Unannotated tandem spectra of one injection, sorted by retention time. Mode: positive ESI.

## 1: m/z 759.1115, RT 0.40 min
{"peaks": [[121.0649,40],[122.0681,5],[138.0650,2],[138.0907,14],[139.0944,2],[477.9913,2],[540.0073,2],[622.0277,100],[623.0326,18],[624.0342,4]]}

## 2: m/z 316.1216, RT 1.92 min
{"peaks": [[147.0665,17],[148.0760,23],[150.0907,28],[176.1066,29],[181.0944,20],[188.1079,33],[192.1399,74],[204.1009,21],[216.1376,55],[234.1488,100]]}

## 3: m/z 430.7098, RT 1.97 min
{"peaks": [[130.0666,7],[157.0765,42],[158.0795,6],[203.0817,100],[204.0856,13],[270.1615,6],[284.0853,6],[312.0806,5],[316.1684,7],[329.1069,13]]}

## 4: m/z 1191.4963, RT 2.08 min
{"peaks": [[337.2523,12],[462.2666,100],[463.2695,27],[480.2768,68],[481.2803,19],[498.2876,54],[499.2904,18],[516.2963,14],[1013.5735,14],[1031.5850,13]]}

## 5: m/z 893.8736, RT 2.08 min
{"peaks": [[337.2517,19],[338.2538,5],[462.2665,100],[463.2693,27],[464.2661,8],[478.2599,8],[480.2766,41],[481.2794,13],[498.2859,25],[499.2898,8]]}

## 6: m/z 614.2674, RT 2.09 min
{"peaks": [[126.0216,11],[208.0633,8],[227.1431,10],[319.2410,13],[337.2525,41],[338.2556,10],[462.2659,100],[463.2692,27],[464.2667,8],[480.2750,14]]}

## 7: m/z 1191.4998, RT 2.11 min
{"peaks": [[337.2511,10],[462.2668,100],[463.2694,28],[480.2766,66],[481.2798,21],[498.2874,58],[499.2902,17],[516.2979,13],[1013.5759,11],[1031.5850,12]]}

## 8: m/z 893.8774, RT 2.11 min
{"peaks": [[319.2398,5],[337.2524,23],[338.2547,6],[462.2663,100],[463.2692,31],[464.2676,9],[480.2763,37],[481.2780,12],[498.2866,23],[499.2891,8]]}

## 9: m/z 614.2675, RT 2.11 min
{"peaks": [[126.0221,10],[208.0640,9],[227.1427,8],[319.2411,12],[337.2519,38],[338.2547,9],[462.2661,100],[463.2689,31],[464.2668,7],[480.2750,18]]}

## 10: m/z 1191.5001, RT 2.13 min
{"peaks": [[337.2514,13],[462.2666,100],[463.2703,32],[480.2768,73],[481.2799,19],[498.2876,57],[499.2906,17],[516.2965,14],[1013.5771,12],[1031.5874,11]]}

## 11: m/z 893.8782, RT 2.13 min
{"peaks": [[337.2519,25],[338.2554,8],[462.2661,100],[463.2695,31],[464.2686,10],[480.2762,51],[481.2794,14],[498.2879,30],[499.2908,8],[516.2955,7]]}

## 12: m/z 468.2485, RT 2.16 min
{"peaks": [[180.1040,5],[212.1285,3],[225.1379,4],[283.1447,4],[285.1602,24],[286.1623,4],[343.1628,22],[344.1717,100],[345.1765,29],[468.2466,6]]}

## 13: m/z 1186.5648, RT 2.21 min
{"peaks": [[343.1641,11],[344.1684,3],[462.2667,3],[466.2324,3],[467.2430,3],[498.2859,3],[591.3165,100],[592.3190,39],[593.3293,27],[594.3357,8]]}

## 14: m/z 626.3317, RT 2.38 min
{"peaks": [[126.0221,9],[180.1021,14],[238.0741,12],[299.1402,7],[482.2271,7],[540.0045,7],[541.0078,10],[622.0165,7],[623.0312,100],[624.0341,35]]}

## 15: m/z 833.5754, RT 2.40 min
{"peaks": [[245.1541,8],[353.2471,95],[354.2489,26],[355.2601,14],[371.2570,100],[372.2604,29],[373.2722,25],[374.2763,8],[389.2665,23],[390.2692,7]]}

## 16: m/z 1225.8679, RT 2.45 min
{"peaks": [[337.2525,4],[355.2637,63],[356.2666,13],[373.2744,100],[374.2771,20],[391.2837,16],[392.2873,4],[409.2933,3],[817.5794,4],[818.5820,3]]}

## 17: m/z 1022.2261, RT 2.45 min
{"peaks": [[159.1178,4],[337.2528,7],[355.2630,82],[356.2662,21],[357.2693,3],[373.2736,100],[374.2772,24],[375.2802,4],[391.2833,12],[392.2873,4]]}

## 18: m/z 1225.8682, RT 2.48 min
{"peaks": [[337.2528,5],[355.2640,56],[356.2668,12],[373.2380,3],[373.2749,100],[374.2774,23],[375.2793,3],[391.2844,15],[392.2871,3],[817.5794,3]]}

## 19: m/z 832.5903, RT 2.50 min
{"peaks": [[353.2478,100],[354.2502,27],[371.2580,65],[372.2606,21],[373.2721,20],[389.2677,92],[390.2715,30],[407.2787,70],[424.3045,22],[429.2605,44]]}

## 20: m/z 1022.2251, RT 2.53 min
{"peaks": [[159.1178,2],[337.2520,6],[355.2636,65],[356.2665,13],[373.2742,100],[374.2774,22],[375.2798,3],[391.2842,66],[392.2875,15],[817.5792,4]]}

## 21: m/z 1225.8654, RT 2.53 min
{"peaks": [[337.2519,5],[355.2636,48],[356.2663,11],[373.2741,100],[374.2774,20],[375.2791,3],[391.2844,87],[392.2876,20],[817.5791,11],[818.5833,6]]}

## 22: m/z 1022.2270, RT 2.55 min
{"peaks": [[159.1174,4],[337.2531,8],[355.2635,66],[356.2660,17],[373.2739,100],[374.2771,24],[375.2794,3],[391.2841,60],[392.2870,15],[817.5763,3]]}

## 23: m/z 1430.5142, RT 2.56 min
{"peaks": [[337.2521,13],[355.2627,49],[356.2646,12],[373.2725,100],[374.2747,32],[375.2829,7],[391.2841,86],[392.2873,32],[817.5778,19],[818.5837,12]]}

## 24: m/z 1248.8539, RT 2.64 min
{"peaks": [[355.2634,22],[373.2737,57],[374.2774,44],[426.3213,28],[427.3244,22],[431.2769,100],[432.2801,24],[818.5845,16],[839.5617,24],[840.5654,16]]}

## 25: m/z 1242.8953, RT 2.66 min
{"peaks": [[355.2634,35],[356.2662,9],[373.2742,100],[374.2776,27],[391.2834,11],[426.3206,75],[427.3239,19],[431.2753,8],[817.5789,29],[818.5839,17]]}

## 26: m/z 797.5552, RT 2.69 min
{"peaks": [[337.2511,8],[353.2473,24],[355.2637,100],[356.2667,18],[357.2769,18],[358.2786,9],[371.2571,26],[373.2734,41],[374.2708,8],[389.2669,20]]}

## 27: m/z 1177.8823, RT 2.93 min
{"peaks": [[181.1185,5],[195.1378,4],[339.2693,9],[357.2785,100],[358.2811,31],[359.2855,4],[373.2728,8],[375.2874,27],[376.2927,8],[393.3006,4]]}

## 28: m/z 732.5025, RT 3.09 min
{"peaks": [[107.0850,5],[184.0773,6],[234.1492,4],[282.2793,19],[283.2800,5],[300.2369,3],[300.2896,25],[301.2919,4],[318.2992,100],[319.3024,21]]}

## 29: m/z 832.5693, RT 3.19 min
{"peaks": [[216.0633,8],[268.2633,8],[299.2579,100],[300.2627,19],[357.2770,9],[379.2249,10],[401.3406,5],[422.2654,24],[440.2769,62],[441.2787,14]]}

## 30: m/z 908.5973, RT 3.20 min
{"peaks": [[104.1071,19],[146.9816,1],[184.0724,2],[357.2776,4],[457.2319,37],[458.2371,9],[459.2409,2],[516.3049,100],[517.3086,27],[518.3143,6]]}

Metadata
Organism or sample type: Mus musculus
MS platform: impact
Genotype: ApoE knockout
Material: feces
Data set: ApoE-Knockout Mice Hypoxia Antibiotics
Keywords: Fecal, Mouse, Hypoxia
